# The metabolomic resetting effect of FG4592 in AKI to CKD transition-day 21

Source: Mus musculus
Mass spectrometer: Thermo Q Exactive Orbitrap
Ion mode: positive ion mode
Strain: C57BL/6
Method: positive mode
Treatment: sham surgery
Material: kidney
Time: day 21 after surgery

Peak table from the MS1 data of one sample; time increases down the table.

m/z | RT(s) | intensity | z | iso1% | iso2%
109.1 | 34 | 1.9e5 | - | - | -
155.0 | 34 | 1.8e5 | - | - | -
113.0 | 35 | 3.6e6 | - | - | -
115.0 | 35 | 2.8e6 | - | - | -
129.1 | 35 | 2.5e6 | - | - | -
90.1 | 35 | 2.1e6 | - | - | -
83.1 | 35 | 1.7e6 | - | - | -
84.0 | 35 | 1.5e6 | - | - | -
126.1 | 35 | 1.1e6 | - | - | -
166.1 | 35 | 1.1e6 | - | - | -
90.1 | 35 | 8.9e5 | - | - | -
86.1 | 35 | 8.7e5 | - | - | -
140.0 | 35 | 8.4e5 | - | - | -
157.0 | 35 | 8.3e5 | - | - | -
112.1 | 35 | 6.9e5 | - | - | -
120.1 | 35 | 6.4e5 | - | - | -
98.1 | 35 | 6.3e5 | - | - | -
111.0 | 35 | 6.1e5 | - | - | -
90.5 | 35 | 5.8e5 | - | - | -
88.0 | 35 | 5.4e5 | - | - | -
228.0 | 35 | 5.4e5 | - | - | -
153.1 | 35 | 5.2e5 | - | - | -
143.0 | 35 | 5.1e5 | - | - | -
223.1 | 35 | 4.9e5 | - | - | -
167.0 | 35 | 4.9e5 | - | - | -
169.0 | 35 | 4.1e5 | - | - | -
94.0 | 35 | 4.0e5 | - | - | -
112.0 | 35 | 3.8e5 | - | - | -
122.1 | 35 | 3.4e5 | - | - | -
168.0 | 35 | 3.2e5 | - | - | -
195.1 | 35 | 3.0e5 | - | - | -
165.1 | 35 | 3.0e5 | - | - | -
194.1 | 35 | 2.9e5 | - | - | -
124.1 | 35 | 2.8e5 | - | - | -
211.1 | 35 | 2.8e5 | - | - | -
139.1 | 35 | 2.7e5 | - | - | -
182.1 | 35 | 2.3e5 | - | - | -
163.0 | 35 | 2.0e5 | - | - | -
172.0 | 36 | 3.0e6 | 1 | 7 | 5
111.0 | 36 | 2.2e6 | - | - | -
130.1 | 36 | 1.6e6 | - | - | -
167.1 | 36 | 1.0e6 | - | - | -
138.1 | 36 | 8.6e5 | - | - | -
86.1 | 36 | 8.5e5 | - | - | -
140.1 | 36 | 6.1e5 | - | - | -
113.0 | 36 | 5.5e5 | - | - | -
183.1 | 36 | 3.8e5 | - | - | -
141.1 | 36 | 3.6e5 | - | - | -
162.1 | 36 | 2.8e5 | - | - | -
134.1 | 36 | 2.5e5 | - | - | -
128.1 | 38 | 3.0e6 | - | - | -
136.1 | 38 | 1.4e6 | 1 | 17 | -
166.1 | 38 | 1.2e6 | - | - | -
194.1 | 38 | 1.1e6 | - | - | -
136.0 | 38 | 4.6e5 | - | - | -
128.0 | 38 | 4.4e5 | - | - | -
237.1 | 38 | 3.1e5 | - | - | -
211.1 | 38 | 2.5e5 | - | - | -
181.1 | 38 | 2.4e5 | - | - | -
188.1 | 38 | 2.0e5 | - | - | -
144.1 | 39 | 1.5e6 | - | - | -
114.1 | 39 | 9.7e5 | - | - | -
160.0 | 39 | 7.1e5 | - | - | -
125.1 | 39 | 5.6e5 | - | - | -
154.0 | 39 | 3.7e5 | - | - | -
155.1 | 39 | 3.7e5 | - | - | -
135.1 | 39 | 2.3e5 | - | - | -
205.1 | 41 | 3.0e6 | 1 | 10 | -
132.1 | 41 | 2.7e6 | - | - | -
171.1 | 41 | 2.2e6 | 1 | 12 | -
130.1 | 41 | 1.3e6 | - | - | -
126.1 | 41 | 1.3e6 | 1 | 12 | -
136.1 | 41 | 1.1e6 | - | - | -
224.1 | 41 | 4.9e5 | - | - | -
128.0 | 41 | 4.6e5 | - | - | -
119.1 | 41 | 4.6e5 | - | - | -
169.1 | 41 | 4.3e5 | - | - | -
168.1 | 41 | 3.5e5 | - | - | -
121.1 | 41 | 3.5e5 | - | - | -
165.1 | 41 | 2.1e5 | - | - | -
144.1 | 42 | 2.1e6 | - | - | -
137.0 | 42 | 2.0e6 | - | - | -
143.0 | 42 | 1.6e6 | - | - | -
138.1 | 42 | 8.0e5 | - | - | -
158.1 | 42 | 6.4e5 | - | - | -
139.0 | 42 | 5.2e5 | - | - | -
167.0 | 42 | 4.8e5 | - | - | -
152.1 | 42 | 4.4e5 | - | - | -
158.1 | 42 | 4.0e5 | - | - | -
135.0 | 42 | 3.1e5 | - | - | -
211.1 | 42 | 2.9e5 | - | - | -
143.1 | 42 | 2.3e5 | - | - | -
163.1 | 42 | 2.3e5 | - | - | -
177.1 | 42 | 2.3e5 | - | - | -
151.1 | 43 | 2.1e6 | - | - | -
147.0 | 43 | 7.0e5 | - | - | -
125.1 | 43 | 4.7e5 | - | - | -
217.2 | 43 | 2.6e5 | - | - | -
128.1 | 45 | 2.5e6 | - | - | -
101.1 | 45 | 2.1e6 | - | - | -
